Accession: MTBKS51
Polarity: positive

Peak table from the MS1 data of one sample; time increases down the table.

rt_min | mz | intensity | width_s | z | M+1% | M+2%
16.72 | 466.418 | 9.7e1 | 9 | - | - | -
16.72 | 435.369 | 8.0e1 | 14 | - | - | -
16.72 | 579.567 | 7.2e1 | 7 | - | - | -
16.72 | 354.295 | 6.0e1 | 7 | - | - | -
16.72 | 688.673 | 5.1e1 | 12 | - | - | -
16.72 | 395.345 | 4.6e1 | 5 | - | - | -
16.72 | 456.436 | 4.5e1 | 4 | - | - | -
16.72 | 215.129 | 4.3e1 | 14 | - | - | -
16.72 | 389.291 | 4.2e1 | 3 | - | - | -
16.73 | 573.462 | 1.2e2 | 6 | - | - | -
16.73 | 588.545 | 1.1e2 | 8 | - | - | -
16.73 | 451.398 | 9.5e1 | 20 | - | - | -
16.73 | 541.446 | 7.7e1 | 9 | - | - | -
16.73 | 537.522 | 6.1e1 | 7 | - | - | -
16.73 | 701.561 | 6.1e1 | 4 | - | - | -
16.73 | 474.390 | 4.7e1 | 4 | - | - | -
16.73 | 349.300 | 4.4e1 | 6 | - | - | -
16.73 | 711.615 | 4.1e1 | 4 | - | - | -
16.73 | 589.565 | 3.8e1 | 3 | - | - | -
16.74 | 557.464 | 1.1e2 | 6 | - | - | -
16.74 | 521.470 | 9.6e1 | 8 | - | - | -
16.74 | 645.611 | 5.0e1 | 8 | - | - | -
16.74 | 447.350 | 1.1e2 | 6 | - | - | -
16.74 | 335.279 | 1.1e2 | 12 | - | - | -
16.74 | 527.433 | 8.8e1 | 6 | - | - | -
16.74 | 629.538 | 8.5e1 | 8 | - | - | -
16.74 | 565.546 | 8.2e1 | 5 | - | - | -
16.74 | 924.286 | 5.5e1 | 9 | 1 | 87 | 78
16.74 | 683.554 | 4.5e1 | 6 | - | - | -
16.74 | 633.623 | 4.4e1 | 5 | - | - | -
16.74 | 352.301 | 3.8e1 | 5 | - | - | -
16.75 | 552.543 | 1.1e2 | 2 | - | - | -
16.75 | 613.508 | 1.0e2 | 11 | - | - | -
16.75 | 477.411 | 9.5e1 | 6 | - | - | -
16.75 | 788.612 | 5.3e1 | 15 | - | - | -
16.75 | 654.215 | 5.1e1 | 6 | - | - | -
16.75 | 784.591 | 5.1e1 | 6 | - | - | -
16.75 | 458.367 | 4.8e1 | 9 | - | - | -
16.76 | 512.419 | 1.2e2 | 62 | - | - | -
16.76 | 568.581 | 1.1e2 | 5 | - | - | -
16.76 | 622.618 | 1.1e2 | 5 | - | - | -
16.76 | 543.454 | 9.0e1 | 4 | - | - | -
16.76 | 273.169 | 8.8e1 | 15 | - | - | -
16.76 | 501.410 | 8.5e1 | 6 | - | - | -
16.76 | 506.468 | 8.0e1 | 3 | - | - | -
16.76 | 595.507 | 7.3e1 | 7 | - | - | -
16.76 | 519.467 | 7.1e1 | 7 | - | - | -
16.76 | 658.641 | 5.6e1 | 4 | - | - | -
16.76 | 369.313 | 5.1e1 | 14 | - | - | -
16.76 | 789.607 | 5.0e1 | 3 | - | - | -
16.76 | 470.464 | 4.5e1 | 5 | - | - | -
16.76 | 647.637 | 4.5e1 | 4 | - | - | -
16.76 | 675.516 | 4.3e1 | 7 | - | - | -
16.76 | 765.551 | 4.3e1 | 7 | - | - | -
16.76 | 677.494 | 4.2e1 | 8 | - | - | -
16.77 | 479.430 | 1.0e2 | 12 | - | - | -
16.77 | 481.435 | 9.6e1 | 3 | - | - | -
16.77 | 504.443 | 7.6e1 | 6 | - | - | -
16.77 | 509.472 | 7.4e1 | 8 | - | - | -
16.77 | 644.494 | 7.0e1 | 6 | - | - | -
16.77 | 595.492 | 5.4e1 | 4 | - | - | -
16.77 | 653.532 | 5.2e1 | 6 | - | - | -
16.77 | 407.333 | 4.9e1 | 5 | - | - | -
16.77 | 649.633 | 4.3e1 | 3 | - | - | -
16.78 | 576.547 | 1.3e2 | 14 | - | - | -
16.78 | 586.492 | 1.3e2 | 5 | - | - | -
16.78 | 480.433 | 1.2e2 | 5 | - | - | -
16.78 | 520.476 | 9.9e1 | 3 | - | - | -
16.78 | 596.612 | 9.8e1 | 12 | - | - | -
16.78 | 587.489 | 9.2e1 | 3 | - | - | -
16.78 | 535.481 | 9.1e1 | 5 | - | - | -
16.78 | 934.652 | 7.8e1 | 3 | - | - | -
16.78 | 512.523 | 6.0e1 | 8 | - | - | -
16.78 | 382.340 | 5.3e1 | 14 | - | - | -
16.79 | 560.510 | 1.0e2 | 12 | - | - | -
16.79 | 366.323 | 9.5e1 | 8 | - | - | -
16.79 | 574.527 | 9.5e1 | 12 | - | - | -
16.79 | 492.434 | 8.4e1 | 5 | - | - | -
16.79 | 602.570 | 8.3e1 | 3 | - | - | -
16.79 | 526.536 | 7.1e1 | 5 | - | - | -
16.79 | 531.441 | 1.2e2 | 8 | - | - | -
16.79 | 642.580 | 6.5e1 | 4 | - | - | -
16.79 | 488.403 | 6.2e1 | 6 | - | - | -
16.79 | 486.392 | 6.2e1 | 6 | - | - | -
16.79 | 460.385 | 6.0e1 | 7 | - | - | -
16.79 | 669.561 | 5.6e1 | 6 | - | - | -
16.79 | 772.604 | 4.6e1 | 8 | - | - | -
16.79 | 747.596 | 4.3e1 | 4 | - | - | -
16.80 | 600.502 | 1.3e2 | 8 | - | - | -
16.80 | 632.607 | 1.1e2 | 16 | - | - | -
16.80 | 509.481 | 9.4e1 | 6 | - | - | -
16.80 | 464.414 | 8.6e1 | 14 | - | - | -
16.80 | 609.619 | 8.0e1 | 9 | - | - | -
16.80 | 533.370 | 6.8e1 | 6 | - | - | -
16.80 | 471.365 | 6.1e1 | 10 | - | - | -
16.80 | 291.253 | 4.4e1 | 7 | - | - | -
16.80 | 377.305 | 4.2e1 | 2 | - | - | -
16.80 | 456.444 | 4.1e1 | 5 | - | - | -
16.81 | 531.432 | 1.3e2 | 4 | - | - | -
16.81 | 615.511 | 1.1e2 | 5 | - | - | -
